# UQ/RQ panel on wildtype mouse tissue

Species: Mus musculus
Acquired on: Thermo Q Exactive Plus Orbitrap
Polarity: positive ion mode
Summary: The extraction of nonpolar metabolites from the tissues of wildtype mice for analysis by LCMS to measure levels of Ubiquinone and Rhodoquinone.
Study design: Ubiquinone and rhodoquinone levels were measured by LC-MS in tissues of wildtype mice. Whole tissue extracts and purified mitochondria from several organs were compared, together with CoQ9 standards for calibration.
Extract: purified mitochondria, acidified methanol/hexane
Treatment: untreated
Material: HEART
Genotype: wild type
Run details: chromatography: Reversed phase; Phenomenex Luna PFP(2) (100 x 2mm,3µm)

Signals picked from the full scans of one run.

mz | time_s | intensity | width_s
630.193 | 158 | 1.4e5 | 17
812.609 | 158 | 1.4e5 | 7
812.598 | 163 | 1.0e5 | 3
812.598 | 166 | 9.7e4 | 5
788.546 | 168 | 1.6e5 | 11
812.600 | 171 | 9.6e4 | 7
788.546 | 175 | 1.6e5 | 35
812.600 | 180 | 9.8e4 | 34
788.547 | 213 | 1.3e5 | 6
812.543 | 231 | 1.3e5 | 73
629.546 | 233 | 1.4e5 | 199
906.601 | 233 | 1.1e5 | 199
605.549 | 234 | 1.2e5 | 199
603.535 | 234 | 1.2e5 | 200
756.552 | 236 | 1.1e5 | 4
786.602 | 236 | 2.7e6 | 10
760.585 | 236 | 2.2e6 | 10
810.601 | 236 | 1.5e6 | 9
788.624 | 236 | 1.2e6 | 2
758.570 | 236 | 7.9e5 | 9
734.570 | 236 | 7.1e5 | 9
762.609 | 236 | 6.1e5 | 9
900.743 | 236 | 5.1e5 | 12
782.569 | 236 | 4.9e5 | 4
784.586 | 236 | 4.8e5 | 8
808.583 | 236 | 4.8e5 | 4
816.654 | 236 | 3.7e5 | 11
832.581 | 236 | 2.0e5 | 4
815.705 | 236 | 2.0e5 | 6
926.758 | 236 | 1.8e5 | 11
834.604 | 236 | 1.7e5 | 4
813.668 | 236 | 1.6e5 | 17
780.553 | 236 | 1.4e5 | 4
874.735 | 236 | 1.1e5 | 12
806.569 | 236 | 1.1e5 | 4
838.628 | 236 | 9.3e4 | 4
790.555 | 237 | 6.0e5 | 200
836.540 | 238 | 3.6e5 | 199
840.563 | 238 | 2.0e5 | 18
766.542 | 242 | 9.5e4 | 23
813.524 | 243 | 2.0e5 | 4
628.196 | 245 | 8.5e5 | 2
788.520 | 245 | 2.5e5 | 4
678.479 | 245 | 1.2e5 | 26
634.453 | 245 | 1.1e5 | 21
722.508 | 246 | 1.2e5 | 14
648.391 | 247 | 1.9e5 | 3
644.500 | 247 | 9.6e4 | 30
672.524 | 248 | 1.4e5 | 15
628.501 | 248 | 1.4e5 | 12
716.550 | 248 | 1.0e5 | 18
856.518 | 250 | 1.0e5 | 9
708.491 | 250 | 1.5e5 | 25
934.570 | 250 | 1.5e5 | 6
708.263 | 250 | 1.4e5 | 27
642.511 | 250 | 1.2e5 | 12
686.536 | 250 | 1.0e5 | 11
620.437 | 252 | 1.7e5 | 34
632.486 | 254 | 2.3e5 | 12
677.502 | 254 | 1.3e5 | 12
706.522 | 254 | 1.2e5 | 14
648.482 | 254 | 1.2e5 | 11
735.549 | 254 | 1.0e5 | 10
793.584 | 254 | 9.8e4 | 14
607.392 | 255 | 1.1e6 | 2
702.215 | 255 | 1.0e6 | 2
680.477 | 255 | 1.5e5 | 14
764.561 | 255 | 1.0e5 | 14
603.966 | 255 | 1.2e5 | 13
623.384 | 256 | 1.2e5 | 2
962.632 | 257 | 1.7e5 | 5
632.987 | 257 | 1.5e5 | 12
661.508 | 258 | 2.8e5 | 11
720.049 | 258 | 2.3e5 | 9
682.455 | 259 | 3.7e5 | 2
690.527 | 259 | 3.2e5 | 10
603.456 | 259 | 1.8e5 | 13
666.437 | 259 | 1.7e5 | 2
619.410 | 260 | 3.8e5 | 2
710.487 | 260 | 2.6e5 | 2
647.422 | 260 | 7.5e5 | 3
719.548 | 260 | 3.1e5 | 9
748.568 | 260 | 3.1e5 | 9
695.444 | 261 | 1.1e6 | 2
712.469 | 261 | 8.3e5 | 3
740.499 | 261 | 5.1e5 | 3
696.473 | 261 | 2.1e6 | 4
724.506 | 261 | 1.3e6 | 2
717.419 | 261 | 2.6e5 | 4
777.589 | 261 | 2.5e5 | 7
766.511 | 261 | 1.1e5 | 3
642.213 | 261 | 9.9e4 | 4
679.450 | 262 | 5.3e6 | 3
701.430 | 262 | 9.6e5 | 2
776.233 | 262 | 7.8e5 | 2
806.609 | 262 | 2.0e5 | 7
835.631 | 263 | 1.5e5 | 7
711.437 | 264 | 1.5e5 | 2
864.653 | 264 | 1.2e5 | 8
657.508 | 266 | 2.7e5 | 3
631.488 | 266 | 2.5e5 | 3
627.417 | 266 | 1.9e5 | 3
652.555 | 266 | 1.6e5 | 4
801.588 | 266 | 1.4e5 | 2
626.535 | 266 | 1.1e5 | 3
617.521 | 266 | 1.0e5 | 3
827.597 | 266 | 9.3e4 | 2
710.452 | 266 | 2.0e5 | 4
612.610 | 266 | 1.8e5 | 22
711.447 | 266 | 1.5e5 | 4
647.423 | 267 | 4.0e6 | 2
726.485 | 267 | 8.0e5 | 2
703.409 | 267 | 4.1e5 | 2
623.386 | 267 | 3.4e5 | 2
754.514 | 267 | 2.1e5 | 2
698.448 | 267 | 1.1e5 | 2
649.404 | 268 | 3.1e6 | 2
694.460 | 268 | 6.4e5 | 2
671.384 | 268 | 2.9e5 | 2
677.426 | 268 | 2.5e5 | 3
722.494 | 268 | 2.4e5 | 4
666.429 | 268 | 3.1e5 | 4
708.494 | 268 | 1.5e5 | 4
635.384 | 269 | 1.2e5 | 3
636.580 | 269 | 9.9e4 | 2
850.253 | 270 | 4.4e5 | 3
639.383 | 270 | 2.7e5 | 2
738.486 | 271 | 3.9e5 | 2
721.458 | 271 | 2.6e5 | 2
794.676 | 271 | 1.1e5 | 5
743.441 | 271 | 9.6e4 | 3
888.640 | 271 | 4.6e5 | 3
712.470 | 271 | 4.1e5 | 2
641.367 | 271 | 3.0e5 | 69
804.626 | 271 | 2.9e5 | 3
816.630 | 271 | 2.6e5 | 4
740.497 | 271 | 2.2e5 | 2
695.446 | 271 | 2.1e5 | 4
729.419 | 271 | 1.9e5 | 111
672.539 | 271 | 1.9e5 | 4
798.650 | 271 | 1.9e5 | 6
778.619 | 271 | 1.6e5 | 3
637.400 | 271 | 1.6e5 | 2
842.670 | 271 | 1.3e5 | 3
808.676 | 271 | 1.3e5 | 6
806.640 | 271 | 1.3e5 | 4
717.425 | 271 | 1.2e5 | 3
613.482 | 271 | 1.2e5 | 2
782.656 | 271 | 1.2e5 | 3
614.488 | 271 | 1.1e5 | 4
680.608 | 271 | 1.1e5 | 10
690.518 | 271 | 1.1e5 | 5
730.560 | 271 | 1.0e5 | 7
694.618 | 271 | 9.9e4 | 3
868.707 | 271 | 9.3e4 | 4
634.543 | 272 | 1.9e6 | 2
830.638 | 272 | 1.4e6 | 4
658.541 | 272 | 1.2e6 | 2
684.557 | 272 | 9.4e5 | 2
617.516 | 272 | 7.8e5 | 2
639.496 | 272 | 4.4e5 | 2
835.588 | 272 | 3.8e5 | 4
608.531 | 272 | 3.1e5 | 2
676.236 | 272 | 3.0e5 | 17
691.514 | 272 | 3.0e5 | 4
744.567 | 272 | 2.9e5 | 4
685.393 | 272 | 2.3e5 | 30
824.663 | 272 | 2.1e5 | 4
603.536 | 272 | 2.0e5 | 9
826.677 | 272 | 2.0e5 | 4
667.527 | 272 | 1.9e5 | 2
800.659 | 272 | 1.7e5 | 4
862.643 | 272 | 1.5e5 | 6
858.670 | 272 | 1.4e5 | 6
829.621 | 272 | 1.4e5 | 5
910.746 | 272 | 1.0e5 | 5
950.759 | 272 | 9.8e4 | 5
964.764 | 272 | 9.7e4 | 5
726.594 | 272 | 9.6e4 | 4
968.749 | 272 | 9.3e4 | 4
660.546 | 273 | 7.2e5 | 3
786.606 | 273 | 3.2e5 | 4
644.486 | 273 | 3.0e5 | 3
758.579 | 273 | 2.7e5 | 4
962.777 | 273 | 2.7e5 | 3
619.531 | 273 | 2.2e5 | 4
788.630 | 273 | 2.0e5 | 4
688.557 | 273 | 1.9e5 | 2
812.512 | 273 | 1.7e5 | 4
741.471 | 273 | 1.6e5 | 6
762.594 | 273 | 1.4e5 | 3
601.527 | 273 | 1.4e5 | 5
895.736 | 273 | 1.1e5 | 4
712.585 | 273 | 1.1e5 | 4
828.659 | 273 | 1.0e5 | 5
972.744 | 273 | 1.0e5 | 4
897.748 | 273 | 1.0e5 | 5
967.724 | 273 | 1.0e5 | 2
911.744 | 273 | 9.8e4 | 7
771.604 | 273 | 9.4e4 | 4
615.586 | 273 | 9.4e4 | 6
607.393 | 273 | 3.1e6 | 3
624.420 | 273 | 1.3e6 | 2
652.450 | 273 | 8.5e5 | 3
680.478 | 273 | 6.0e5 | 2
700.575 | 273 | 5.0e5 | 4
714.590 | 273 | 3.5e5 | 4
936.754 | 273 | 3.5e5 | 3
654.568 | 273 | 2.6e5 | 4
812.655 | 273 | 2.4e5 | 4
729.238 | 273 | 2.0e5 | 8
784.632 | 273 | 1.8e5 | 3
740.613 | 273 | 1.7e5 | 3
818.633 | 273 | 1.6e5 | 4
705.523 | 273 | 1.6e5 | 5
629.375 | 273 | 1.6e5 | 2
802.614 | 273 | 1.3e5 | 5
626.423 | 273 | 1.2e5 | 2
770.619 | 273 | 1.2e5 | 6
984.757 | 273 | 1.0e5 | 4
960.757 | 273 | 9.8e4 | 4
756.615 | 273 | 9.4e4 | 4
982.758 | 273 | 9.2e4 | 6
631.493 | 274 | 4.7e5 | 2
792.633 | 274 | 3.5e5 | 3
697.214 | 274 | 2.6e5 | 9
641.473 | 274 | 2.2e5 | 2
772.600 | 274 | 1.9e5 | 4
952.769 | 274 | 1.4e5 | 5
610.619 | 274 | 1.4e5 | 8
728.601 | 274 | 1.2e5 | 10
719.541 | 274 | 1.2e5 | 9
958.738 | 274 | 1.2e5 | 4
839.678 | 274 | 1.1e5 | 4
982.746 | 274 | 1.0e5 | 4
870.707 | 274 | 2.2e5 | 4
679.450 | 275 | 6.7e5 | 3
696.476 | 275 | 6.4e5 | 2
623.388 | 275 | 3.4e5 | 2
724.510 | 275 | 3.2e5 | 3
621.409 | 275 | 2.5e5 | 4
849.632 | 275 | 1.1e5 | 6
754.626 | 276 | 1.2e5 | 8
759.571 | 276 | 1.2e5 | 4
638.436 | 276 | 9.5e4 | 3
647.460 | 277 | 2.6e6 | 3
692.517 | 277 | 3.1e5 | 2
939.835 | 277 | 1.9e5 | 6
961.810 | 277 | 1.5e5 | 3
720.534 | 277 | 1.2e5 | 3
780.640 | 277 | 1.5e5 | 7
785.589 | 277 | 1.3e5 | 4
806.651 | 277 | 1.2e5 | 5
662.601 | 277 | 1.0e5 | 3
604.543 | 277 | 1.0e5 | 6
960.777 | 277 | 9.9e4 | 5
613.618 | 277 | 9.2e4 | 7
644.210 | 278 | 4.1e5 | 10
828.697 | 278 | 2.2e5 | 4
854.720 | 278 | 1.7e5 | 3
741.455 | 278 | 1.3e5 | 4
859.670 | 278 | 1.2e5 | 4
647.422 | 279 | 4.0e5 | 2
916.745 | 279 | 1.1e5 | 4
833.597 | 280 | 1.7e5 | 3
906.710 | 280 | 1.3e5 | 8
732.493 | 280 | 2.3e5 | 2
618.570 | 280 | 1.2e5 | 5
625.478 | 280 | 9.4e4 | 3
623.387 | 281 | 1.1e6 | 3
752.526 | 281 | 2.8e5 | 9
724.507 | 281 | 1.9e5 | 3
696.475 | 281 | 1.5e5 | 4
799.372 | 282 | 1.1e5 | 5
893.695 | 282 | 1.1e5 | 6
766.378 | 282 | 9.2e4 | 5
663.454 | 283 | 1.5e8 | 3
685.434 | 283 | 7.2e6 | 4
701.408 | 283 | 6.1e6 | 3
607.391 | 283 | 5.8e6 | 3
663.220 | 283 | 1.0e6 | 3
663.688 | 283 | 1.0e6 | 3
663.756 | 283 | 3.6e5 | 3
704.401 | 283 | 3.2e5 | 5
680.234 | 283 | 2.4e5 | 5
663.822 | 283 | 1.9e5 | 3
664.020 | 283 | 1.2e5 | 4
633.417 | 283 | 1.1e5 | 4
680.479 | 283 | 4.1e7 | 5
708.510 | 283 | 1.2e7 | 7
736.542 | 283 | 7.0e6 | 5
726.461 | 283 | 1.4e6 | 4
750.521 | 283 | 1.3e6 | 8
792.603 | 283 | 8.0e5 | 5
762.557 | 283 | 6.5e5 | 7
836.570 | 283 | 3.9e5 | 6
732.941 | 283 | 3.4e5 | 3
663.153 | 283 | 3.2e5 | 3
807.404 | 283 | 3.0e5 | 5
733.430 | 283 | 2.9e5 | 2
975.770 | 283 | 2.7e5 | 6
680.724 | 283 | 2.3e5 | 5
806.405 | 283 | 2.1e5 | 5
663.088 | 283 | 1.5e5 | 3
796.374 | 283 | 1.5e5 | 5
892.690 | 283 | 1.3e5 | 7
774.563 | 283 | 1.2e5 | 6
721.503 | 283 | 1.2e5 | 8
663.955 | 283 | 1.1e5 | 3
664.090 | 283 | 1.1e5 | 3
920.732 | 283 | 1.0e5 | 8
706.497 | 283 | 9.9e4 | 5
797.379 | 284 | 2.2e5 | 5
798.369 | 284 | 1.8e5 | 5
773.444 | 284 | 1.3e5 | 66
613.616 | 284 | 1.3e5 | 24
614.628 | 284 | 1.3e5 | 14
857.650 | 284 | 1.1e5 | 5
858.663 | 284 | 1.0e5 | 6
679.177 | 284 | 9.4e4 | 5
722.516 | 285 | 2.9e5 | 8
756.638 | 285 | 1.6e5 | 5
831.629 | 285 | 1.3e5 | 5
832.648 | 285 | 1.1e5 | 4
731.491 | 285 | 6.2e5 | 8
808.668 | 286 | 2.0e5 | 4
813.619 | 286 | 2.0e5 | 4
833.597 | 286 | 1.9e5 | 7
632.574 | 286 | 1.4e5 | 2
907.714 | 286 | 9.6e4 | 9
679.449 | 286 | 1.1e6 | 3
787.603 | 286 | 3.0e5 | 5
782.653 | 286 | 2.7e5 | 5
696.476 | 286 | 1.2e5 | 3
724.506 | 287 | 2.9e5 | 3
761.584 | 287 | 1.8e5 | 6
690.628 | 287 | 1.2e5 | 5
929.743 | 287 | 1.2e5 | 4
936.786 | 288 | 2.3e5 | 4
645.212 | 288 | 2.1e5 | 23
910.752 | 288 | 2.1e5 | 3
941.741 | 288 | 1.9e5 | 5
909.715 | 288 | 1.6e5 | 6
904.762 | 288 | 1.5e5 | 4
883.702 | 288 | 1.4e5 | 5
915.727 | 288 | 1.3e5 | 4
884.715 | 288 | 1.3e5 | 4
676.235 | 288 | 1.3e5 | 18
878.751 | 288 | 1.2e5 | 5
869.728 | 288 | 1.1e5 | 6
748.680 | 288 | 9.9e4 | 6
605.457 | 289 | 2.1e5 | 2
962.807 | 289 | 1.4e5 | 3
967.757 | 289 | 1.1e5 | 5
843.713 | 289 | 9.9e4 | 4
646.610 | 289 | 3.7e5 | 5
628.605 | 289 | 2.0e5 | 4
697.213 | 289 | 1.9e5 | 23
677.470 | 289 | 1.7e5 | 4
828.655 | 289 | 1.5e5 | 4
678.476 | 289 | 1.3e5 | 6
939.767 | 289 | 1.3e5 | 4
694.496 | 289 | 1.2e5 | 4
644.209 | 290 | 4.8e5 | 22
855.752 | 290 | 1.3e5 | 5
913.747 | 290 | 9.9e4 | 4
620.600 | 291 | 3.7e5 | 4
627.488 | 291 | 1.1e5 | 2
602.589 | 291 | 3.0e5 | 4
860.682 | 292 | 1.4e5 | 7
704.641 | 293 | 1.0e5 | 4
865.630 | 294 | 1.3e5 | 6
614.625 | 295 | 1.1e5 | 8
820.670 | 295 | 9.3e4 | 4
602.576 | 296 | 1.9e5 | 4
660.616 | 296 | 1.5e5 | 5
937.749 | 297 | 2.2e5 | 5
998.290 | 297 | 1.4e5 | 3
897.761 | 297 | 1.3e5 | 4
932.798 | 297 | 1.5e5 | 4
871.744 | 297 | 1.2e5 | 5
911.732 | 298 | 2.3e5 | 6
906.783 | 298 | 1.4e5 | 6
608.600 | 299 | 3.2e5 | 5
634.616 | 299 | 1.3e5 | 6
750.408 | 299 | 3.0e5 | 4
943.753 | 299 | 1.4e5 | 11
939.801 | 299 | 1.2e5 | 5
913.752 | 299 | 1.0e5 | 22
964.827 | 299 | 1.0e5 | 9
647.459 | 299 | 9.8e4 | 4
917.723 | 300 | 9.5e4 | 22
610.186 | 301 | 4.0e6 | 3
969.775 | 301 | 1.0e5 | 7
603.523 | 301 | 3.4e5 | 15
612.611 | 301 | 2.6e5 | 105
631.115 | 301 | 1.5e5 | 3
610.627 | 302 | 6.1e5 | 14
638.662 | 302 | 1.9e5 | 14
727.577 | 302 | 1.5e5 | 2
